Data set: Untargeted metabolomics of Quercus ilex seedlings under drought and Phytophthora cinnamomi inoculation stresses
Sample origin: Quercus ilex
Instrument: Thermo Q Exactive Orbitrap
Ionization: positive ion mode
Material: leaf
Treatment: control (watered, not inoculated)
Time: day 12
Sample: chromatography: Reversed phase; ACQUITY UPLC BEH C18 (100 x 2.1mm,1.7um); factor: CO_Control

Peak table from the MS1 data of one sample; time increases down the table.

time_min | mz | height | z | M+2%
7.95 | 250.177 | 6.0e6 | 1 | -
7.95 | 275.161 | 4.6e6 | 1 | -
7.95 | 668.436 | 1.4e6 | 1 | -
7.96 | 673.391 | 1.3e7 | 1 | 10
7.96 | 453.336 | 1.0e7 | 1 | 6
7.97 | 579.313 | 7.2e6 | 1 | -
7.98 | 277.177 | 9.9e6 | 1 | -
7.98 | 237.184 | 1.9e6 | 1 | -
7.99 | 255.195 | 3.3e6 | 1 | -
7.99 | 423.235 | 1.1e7 | 1 | 3
7.99 | 203.179 | 1.0e7 | 1 | -
7.99 | 221.190 | 6.0e6 | 1 | -
8.00 | 539.282 | 3.7e6 | 1 | -
8.00 | 125.986 | 7.8e6 | - | -
8.04 | 383.276 | 7.1e6 | 1 | -
8.04 | 279.193 | 5.4e6 | 1 | -
8.04 | 201.163 | 2.2e6 | 1 | -
8.05 | 453.335 | 4.1e6 | 1 | 6
8.05 | 819.449 | 3.8e6 | 1 | 13
8.05 | 553.261 | 1.9e6 | 1 | -
8.05 | 239.125 | 1.8e6 | 1 | -
8.06 | 421.219 | 2.4e6 | 1 | -
8.06 | 697.303 | 3.1e6 | 1 | 9
8.06 | 783.191 | 2.4e6 | 1 | 14
8.06 | 805.173 | 2.3e6 | 1 | 13
8.07 | 277.177 | 1.2e7 | 1 | -
8.07 | 531.349 | 5.2e6 | 1 | 6
8.07 | 255.195 | 4.4e6 | 1 | -
8.07 | 237.184 | 2.1e6 | 1 | -
8.07 | 501.209 | 1.0e7 | 1 | 5
8.07 | 147.044 | 2.6e6 | 1 | -
8.08 | 367.151 | 1.6e6 | 1 | -
8.09 | 439.229 | 1.5e6 | 1 | -
8.09 | 345.154 | 2.1e6 | 1 | -
8.09 | 532.311 | 1.7e6 | 1 | -
8.10 | 277.119 | 2.2e6 | 2 | -
8.11 | 409.161 | 2.1e6 | 1 | -
8.12 | 125.986 | 8.2e6 | - | -
8.12 | 509.344 | 1.7e6 | 1 | -
8.14 | 385.292 | 2.2e6 | 1 | -
8.14 | 263.056 | 2.2e6 | - | -
8.14 | 259.166 | 1.8e6 | 1 | -
8.14 | 525.302 | 1.5e6 | 1 | -
8.17 | 333.263 | 2.0e6 | 1 | -
8.17 | 355.245 | 2.7e6 | 1 | -
8.17 | 237.185 | 1.9e6 | 1 | -
8.18 | 671.375 | 5.9e6 | 1 | -
8.18 | 783.191 | 1.6e6 | 1 | -
8.19 | 509.368 | 1.9e6 | 1 | -
8.19 | 531.349 | 1.2e7 | 1 | 5
8.19 | 451.320 | 4.5e6 | 1 | -
8.19 | 529.334 | 3.5e6 | 1 | -
8.19 | 353.229 | 2.9e6 | 1 | -
8.19 | 521.271 | 2.1e6 | 1 | -
8.20 | 557.292 | 6.4e6 | 1 | 6
8.20 | 205.158 | 4.5e6 | 1 | -
8.20 | 489.357 | 7.0e6 | 1 | 10
8.20 | 668.436 | 3.4e6 | 1 | 10
8.20 | 241.216 | 2.6e6 | 1 | -
8.20 | 471.346 | 2.4e6 | 1 | -
8.21 | 541.297 | 2.5e6 | 1 | -
8.22 | 261.182 | 5.1e6 | 1 | -
8.23 | 325.273 | 3.0e6 | 1 | -
8.24 | 317.135 | 2.7e6 | 1 | -
8.27 | 276.268 | 1.5e6 | 1 | -
8.27 | 259.094 | 2.0e6 | 1 | -
8.28 | 379.172 | 2.6e6 | 1 | -
8.29 | 203.179 | 8.4e6 | 1 | -
8.29 | 425.250 | 2.8e6 | 1 | -
8.29 | 251.161 | 1.6e6 | 1 | -
8.29 | 142.035 | 2.8e6 | - | -
8.30 | 125.986 | 8.8e6 | - | -
8.30 | 261.182 | 5.0e6 | 1 | -
8.30 | 221.190 | 2.7e6 | 1 | -
8.31 | 279.193 | 3.8e6 | 1 | -
8.32 | 493.349 | 1.7e6 | 1 | -
8.32 | 531.349 | 8.8e6 | 1 | 5
8.33 | 423.234 | 3.8e6 | 1 | -
8.33 | 259.166 | 2.6e6 | 1 | -
8.33 | 501.230 | 2.5e6 | 1 | -
8.33 | 501.209 | 1.8e6 | 1 | -
8.34 | 84.959 | 1.2e7 | - | -
8.35 | 555.277 | 4.3e6 | 1 | -
8.37 | 255.156 | 1.6e6 | 1 | -
8.37 | 367.281 | 9.8e6 | 1 | 3
8.42 | 529.334 | 1.0e7 | 1 | -
8.42 | 309.278 | 2.2e6 | 1 | -
8.42 | 249.146 | 4.1e6 | 1 | -
8.42 | 291.268 | 2.5e6 | 1 | -
8.42 | 273.153 | 2.5e6 | 2 | -
8.43 | 537.266 | 4.1e6 | 1 | 5
8.44 | 341.266 | 2.5e6 | 1 | -
8.44 | 249.109 | 2.0e6 | 1 | -
8.47 | 847.183 | 6.2e6 | 1 | 15
8.47 | 825.201 | 4.5e6 | 1 | 15
8.47 | 555.277 | 3.9e6 | 1 | -
8.47 | 317.172 | 1.7e6 | 1 | -
8.47 | 279.099 | 1.6e6 | 1 | -
8.49 | 437.193 | 9.4e6 | 1 | 4
8.49 | 415.211 | 2.7e6 | 1 | -
8.49 | 521.271 | 4.2e6 | 1 | -
8.49 | 432.237 | 1.6e6 | 1 | -
8.51 | 625.319 | 3.4e6 | 1 | 7
8.51 | 123.117 | 2.9e6 | 1 | -
8.51 | 253.074 | 1.8e6 | 1 | -
8.51 | 321.145 | 1.6e6 | 2 | -
8.52 | 673.391 | 2.2e6 | 1 | 12
8.52 | 181.122 | 1.9e6 | 1 | -
8.52 | 84.959 | 1.3e7 | - | -
8.53 | 245.114 | 1.1e7 | 1 | -
8.53 | 425.250 | 3.7e6 | 1 | -
8.53 | 105.033 | 2.9e6 | 1 | 5
8.53 | 167.070 | 1.5e6 | - | -
8.54 | 347.315 | 1.8e6 | 1 | -
8.55 | 293.283 | 2.9e6 | 1 | -
8.57 | 125.986 | 8.1e6 | - | -
8.58 | 275.161 | 1.6e6 | 1 | -
8.59 | 125.986 | 8.4e6 | - | -
8.61 | 253.141 | 2.6e6 | 1 | -
8.61 | 286.124 | 2.5e6 | 2 | -
8.62 | 555.277 | 1.1e7 | 1 | 5
8.62 | 205.195 | 2.9e6 | 1 | -
8.62 | 527.318 | 2.5e6 | 1 | -
8.62 | 535.250 | 1.5e6 | 1 | -
8.62 | 847.183 | 4.1e6 | 1 | 15
8.62 | 825.201 | 3.6e6 | 1 | 16
8.62 | 533.295 | 1.8e6 | 1 | -
8.63 | 299.161 | 7.5e6 | 1 | -
8.63 | 221.117 | 3.0e6 | 1 | -
8.63 | 277.179 | 1.5e6 | 1 | -
8.64 | 259.166 | 2.0e6 | - | -
8.64 | 111.117 | 1.6e6 | 1 | -
8.65 | 437.193 | 2.2e6 | 1 | -
8.65 | 199.169 | 2.1e6 | 1 | -
8.65 | 425.250 | 2.8e6 | 1 | -
8.65 | 140.068 | 1.9e6 | - | -
8.66 | 142.948 | 2.1e6 | - | -
8.67 | 221.190 | 5.0e6 | 1 | -
8.69 | 365.266 | 2.5e6 | 1 | -
8.69 | 423.235 | 2.3e6 | - | -
8.69 | 194.151 | 2.1e6 | 1 | -
8.69 | 172.169 | 4.2e6 | 1 | -
8.69 | 263.198 | 2.7e6 | 1 | -
8.70 | 84.959 | 1.3e7 | - | -
8.70 | 367.281 | 9.2e6 | 1 | -
8.71 | 118.979 | 6.5e6 | - | -
8.72 | 369.297 | 7.5e6 | 1 | -
8.72 | 521.271 | 2.0e6 | - | -
8.72 | 135.080 | 3.1e6 | - | -
8.73 | 347.315 | 1.5e6 | 1 | -
8.74 | 488.300 | 2.4e6 | 1 | -
8.74 | 783.500 | 2.0e6 | 1 | 14
8.74 | 107.085 | 1.6e6 | - | -
8.74 | 243.096 | 1.2e7 | 2 | -
8.74 | 474.284 | 1.2e7 | 1 | 6
8.74 | 135.080 | 8.8e6 | 1 | -
8.74 | 499.163 | 6.9e6 | 1 | 4
8.74 | 460.268 | 5.8e6 | 1 | -
8.74 | 281.138 | 5.5e6 | 1 | -
8.74 | 483.248 | 5.1e6 | 1 | -
8.74 | 867.370 | 4.2e6 | 1 | 24
8.74 | 434.184 | 4.1e6 | 2 | -
8.74 | 227.082 | 3.7e6 | 2 | -
8.74 | 247.596 | 3.1e6 | 2 | -
8.74 | 236.088 | 2.4e6 | 2 | -
8.74 | 252.101 | 2.2e6 | 2 | -
8.74 | 299.148 | 2.1e6 | 1 | -
8.74 | 483.185 | 1.8e6 | 1 | -
8.74 | 531.273 | 1.7e6 | 1 | -
8.74 | 165.075 | 1.4e6 | - | -
8.75 | 846.441 | 1.1e7 | 1 | 19
8.75 | 119.085 | 1.0e7 | 1 | -
8.75 | 505.180 | 1.7e6 | 1 | -
8.75 | 462.248 | 1.6e6 | 1 | -
8.75 | 444.237 | 1.6e6 | 1 | -
8.75 | 446.253 | 5.9e6 | 1 | -
8.75 | 476.263 | 3.8e6 | 1 | -
8.75 | 458.253 | 2.1e6 | 1 | -
8.76 | 200.237 | 8.0e6 | 1 | -
8.79 | 423.235 | 3.2e6 | 1 | -
8.79 | 487.341 | 2.7e6 | 1 | -
8.79 | 141.958 | 1.8e6 | - | -
8.79 | 817.433 | 5.2e6 | 1 | -
8.79 | 469.330 | 2.5e6 | 1 | -
8.81 | 419.240 | 1.9e6 | 1 | -
8.81 | 249.146 | 4.4e6 | 1 | -
8.81 | 227.164 | 2.8e6 | 1 | -
8.82 | 263.198 | 3.6e6 | 1 | -
8.82 | 241.216 | 1.5e6 | - | -
8.82 | 239.200 | 1.5e6 | - | -
8.83 | 557.292 | 3.1e6 | 1 | -
8.83 | 359.219 | 2.4e6 | 1 | -
8.83 | 309.278 | 2.0e6 | 1 | -
8.83 | 365.266 | 1.5e6 | 1 | -
8.84 | 881.419 | 3.9e6 | 1 | 15
8.84 | 291.268 | 1.8e6 | 1 | -
8.84 | 511.339 | 1.5e6 | - | -
8.84 | 489.357 | 1.3e7 | 1 | 6
8.84 | 471.346 | 8.5e6 | 1 | 6
8.84 | 296.219 | 7.2e6 | 1 | -
8.84 | 635.414 | 6.2e6 | 1 | 10
8.84 | 261.182 | 4.0e6 | 1 | -
8.84 | 797.467 | 3.0e6 | 1 | 11
8.84 | 228.195 | 3.0e6 | 1 | -
8.84 | 205.158 | 2.4e6 | 1 | -
8.84 | 819.950 | 2.1e6 | 1 | -
8.84 | 331.099 | 1.5e6 | - | -
8.85 | 814.493 | 3.7e6 | 1 | 15
8.87 | 203.179 | 7.3e6 | - | -
8.87 | 297.182 | 1.7e6 | 1 | -
8.87 | 259.166 | 1.6e6 | 1 | -
8.87 | 277.119 | 1.5e6 | 2 | -
8.88 | 125.986 | 8.1e6 | - | -
8.88 | 345.239 | 2.0e6 | 1 | -
8.90 | 359.219 | 1.5e6 | 1 | -
8.90 | 817.433 | 4.3e6 | 1 | -
8.91 | 469.330 | 2.1e6 | 1 | -
8.91 | 487.341 | 2.0e6 | 1 | -
8.92 | 249.182 | 2.6e6 | 1 | -
8.93 | 489.357 | 1.4e7 | 1 | 6
8.93 | 539.282 | 1.4e7 | 1 | 5
8.93 | 294.206 | 1.3e7 | 1 | 2
8.93 | 471.346 | 9.2e6 | 1 | 6
8.93 | 635.414 | 6.0e6 | 1 | 9
8.93 | 881.419 | 4.0e6 | 1 | 16
8.93 | 814.493 | 3.5e6 | 1 | 16
8.93 | 797.467 | 3.3e6 | 1 | 14
8.93 | 203.106 | 2.8e6 | 1 | -
8.93 | 161.096 | 2.2e6 | 1 | -
8.93 | 581.256 | 2.1e6 | 1 | 11
8.93 | 331.099 | 1.8e6 | - | -
8.93 | 435.325 | 1.7e6 | 1 | -
8.93 | 205.158 | 1.6e6 | - | -
8.93 | 277.179 | 4.1e6 | 1 | -
8.93 | 205.195 | 2.5e6 | 1 | -
8.93 | 819.951 | 1.9e6 | 1 | -
8.93 | 336.253 | 1.8e6 | 1 | -
8.93 | 325.271 | 1.8e6 | 1 | -
8.95 | 532.311 | 3.2e6 | 1 | -
8.95 | 513.339 | 1.7e6 | 1 | -
8.95 | 423.235 | 2.1e6 | 1 | -
8.97 | 851.396 | 2.0e6 | 1 | 18
8.97 | 415.211 | 7.6e6 | 1 | 5
8.97 | 359.240 | 7.2e6 | 1 | -
8.97 | 149.096 | 6.4e6 | 1 | -
8.97 | 354.284 | 4.3e6 | 1 | -
8.97 | 453.167 | 3.0e6 | 1 | -
8.99 | 657.396 | 2.0e6 | 1 | 10
9.00 | 673.391 | 1.4e7 | 1 | 11
9.00 | 173.984 | 2.8e6 | - | -
9.01 | 345.239 | 1.8e6 | 1 | -
9.01 | 249.182 | 3.8e6 | 1 | -
9.02 | 91.052 | 1.7e6 | - | -
9.02 | 277.178 | 1.7e6 | - | -
9.02 | 76.074 | 1.5e6 | - | -
9.02 | 301.802 | 1.5e6 | - | -
9.03 | 91.054 | 5.2e6 | 1 | -
9.03 | 671.375 | 2.5e6 | 1 | -
9.03 | 333.203 | 1.6e6 | 1 | -
9.04 | 373.211 | 1.6e6 | 1 | 31
9.04 | 351.229 | 1.5e6 | 1 | 28
9.04 | 383.276 | 5.6e6 | 1 | -
9.04 | 325.271 | 1.5e6 | - | -
9.05 | 241.177 | 2.8e6 | 1 | -
9.06 | 263.198 | 6.0e6 | 1 | -
9.06 | 173.985 | 2.9e6 | - | -
9.06 | 241.216 | 2.8e6 | 1 | -
9.06 | 511.339 | 2.0e6 | 1 | -
9.07 | 292.224 | 2.3e6 | 1 | -
9.07 | 309.205 | 2.5e6 | 1 | -
9.07 | 221.117 | 2.1e6 | 1 | -
9.08 | 453.335 | 3.8e6 | 1 | 6
9.08 | 489.356 | 1.8e6 | 1 | -
9.10 | 367.281 | 1.7e6 | 1 | -
9.10 | 140.068 | 2.4e6 | - | -
9.11 | 803.454 | 3.4e6 | 1 | 14
9.11 | 553.297 | 1.5e6 | 1 | -
9.13 | 235.169 | 7.2e6 | 1 | -
9.14 | 331.187 | 2.0e6 | 1 | -
9.14 | 290.284 | 1.5e6 | 1 | -
9.16 | 299.161 | 1.3e7 | 1 | 2
9.16 | 277.179 | 8.1e6 | 1 | -
9.17 | 263.198 | 4.3e6 | - | -
9.17 | 261.182 | 2.5e6 | 1 | -
9.17 | 161.096 | 1.7e6 | 1 | -
9.17 | 511.339 | 1.5e6 | 1 | 14
9.18 | 437.193 | 5.4e6 | 1 | 4
9.22 | 249.185 | 1.9e6 | 1 | -
9.23 | 343.295 | 4.0e6 | 1 | -
9.24 | 345.203 | 9.4e6 | 1 | -
9.24 | 323.221 | 4.8e6 | 1 | -
9.24 | 365.277 | 4.5e6 | 1 | -
9.24 | 281.172 | 1.6e6 | 1 | -
9.24 | 539.282 | 5.1e6 | 1 | -
9.25 | 506.383 | 1.7e6 | 1 | -
9.25 | 453.335 | 7.2e6 | 1 | 5
9.25 | 489.356 | 1.6e6 | 1 | -
9.26 | 405.224 | 2.0e6 | 1 | -
9.26 | 219.174 | 1.6e6 | 1 | -
9.27 | 267.156 | 2.7e6 | 1 | -
9.28 | 84.959 | 1.4e7 | - | -
9.28 | 191.085 | 4.9e6 | 1 | -
9.28 | 277.119 | 1.8e6 | 1 | -
9.30 | 221.151 | 1.7e6 | 1 | -
9.30 | 803.454 | 5.2e6 | 1 | 13
9.30 | 473.362 | 2.3e6 | 1 | -
9.32 | 338.266 | 2.3e6 | 1 | -
9.35 | 351.286 | 3.8e6 | 1 | -
9.36 | 391.245 | 3.2e6 | 1 | -
9.37 | 289.177 | 2.0e6 | 1 | -
9.37 | 249.185 | 1.5e6 | 1 | -
9.37 | 313.213 | 3.1e6 | 1 | -
9.38 | 242.284 | 4.6e6 | 1 | -
9.40 | 289.153 | 4.1e6 | 1 | -
9.40 | 267.171 | 1.8e6 | 1 | -
9.43 | 317.115 | 1.9e6 | 1 | -
9.43 | 149.023 | 7.4e6 | - | -
9.43 | 162.991 | 2.4e6 | - | -
9.44 | 228.268 | 3.7e6 | 1 | -
9.44 | 278.248 | 2.2e6 | 1 | -
9.45 | 305.211 | 8.7e6 | 1 | -
9.45 | 361.177 | 1.6e6 | 1 | -
9.46 | 351.099 | 7.7e6 | 1 | 7
9.46 | 647.261 | 2.0e6 | 1 | -
9.47 | 125.986 | 9.0e6 | - | -
9.47 | 397.095 | 1.6e6 | 1 | -
9.47 | 289.153 | 1.9e6 | 1 | -
9.48 | 318.240 | 8.2e6 | 1 | -
9.48 | 90.976 | 4.2e6 | - | -
9.48 | 296.258 | 1.9e6 | 1 | -
9.49 | 316.284 | 5.0e6 | 1 | -
9.49 | 281.172 | 4.7e6 | 1 | -
9.49 | 613.276 | 3.4e6 | 1 | 9
9.49 | 337.234 | 1.9e6 | - | -
9.49 | 259.190 | 1.5e6 | 1 | -
9.50 | 317.114 | 1.0e7 | 1 | 8
9.50 | 395.137 | 3.1e6 | 1 | -
9.50 | 310.235 | 2.9e6 | 1 | -
9.50 | 324.216 | 2.5e6 | 1 | -
9.50 | 310.200 | 1.7e6 | 1 | -
9.51 | 363.111 | 8.5e6 | 1 | -
9.51 | 369.128 | 3.3e6 | 1 | -
9.51 | 121.028 | 2.1e6 | - | -
9.51 | 288.253 | 1.5e6 | 1 | -
9.51 | 338.232 | 5.0e6 | 1 | -
9.55 | 315.193 | 2.5e6 | 1 | -
9.57 | 383.203 | 3.4e6 | 1 | -
9.57 | 301.134 | 1.7e6 | - | -
9.58 | 295.167 | 1.8e6 | 1 | -
9.59 | 497.359 | 3.4e6 | 1 | -
9.59 | 200.201 | 1.2e7 | 1 | -
9.59 | 280.263 | 4.1e6 | 1 | -
9.60 | 222.182 | 1.0e7 | 1 | -
9.62 | 293.208 | 3.8e6 | 1 | -
9.67 | 398.214 | 1.7e6 | 1 | -
9.68 | 318.240 | 1.0e7 | 1 | -
9.68 | 431.255 | 2.7e6 | 1 | -
9.68 | 296.258 | 2.1e6 | 1 | -
9.69 | 647.339 | 3.4e6 | 1 | 9
9.69 | 235.166 | 1.5e6 | - | -
9.70 | 324.214 | 3.3e6 | 1 | -
9.70 | 318.300 | 2.4e6 | 1 | -
9.71 | 365.266 | 2.0e6 | 1 | -
9.71 | 401.242 | 2.0e6 | 1 | 30
9.71 | 533.279 | 1.9e6 | 1 | -
9.71 | 497.360 | 1.9e6 | 1 | -
9.73 | 326.378 | 1.3e7 | 1 | 2
9.73 | 125.986 | 8.9e6 | - | -
9.73 | 280.263 | 7.1e6 | 1 | -
9.74 | 310.237 | 6.0e6 | 1 | -
9.74 | 311.161 | 2.2e6 | 1 | -
9.74 | 331.167 | 1.9e6 | 1 | -
9.74 | 107.049 | 1.7e6 | - | -
9.74 | 495.344 | 1.6e6 | 1 | -
9.74 | 290.232 | 2.6e6 | 1 | -
9.74 | 231.159 | 2.1e6 | 1 | -
9.76 | 269.208 | 7.3e6 | 1 | -
9.77 | 224.056 | 2.8e6 | 1 | 8
9.79 | 318.240 | 3.3e6 | - | -
9.80 | 441.333 | 3.2e6 | 1 | -
9.80 | 199.169 | 2.9e6 | 1 | -
9.80 | 503.261 | 2.2e6 | 1 | -
9.80 | 111.117 | 1.6e6 | - | -
9.80 | 311.126 | 2.1e6 | 1 | -
9.81 | 313.234 | 2.9e6 | 1 | -
9.81 | 264.172 | 1.7e6 | 1 | -
9.81 | 453.333 | 1.6e6 | 1 | -
9.81 | 284.331 | 5.0e6 | 1 | -
9.81 | 310.168 | 2.3e6 | 1 | -
9.82 | 324.214 | 4.0e6 | 1 | -
9.82 | 317.208 | 1.6e6 | 1 | -
9.82 | 315.156 | 3.2e6 | 1 | -
9.83 | 497.359 | 3.8e6 | 1 | -
9.83 | 357.261 | 2.1e6 | 1 | -
9.83 | 319.224 | 3.5e6 | 1 | -
9.83 | 279.231 | 2.2e6 | 1 | -
9.85 | 320.256 | 4.5e6 | 1 | -
9.85 | 401.287 | 1.7e6 | 1 | -
9.86 | 309.203 | 6.4e6 | 1 | -
9.86 | 269.208 | 1.9e6 | 1 | -
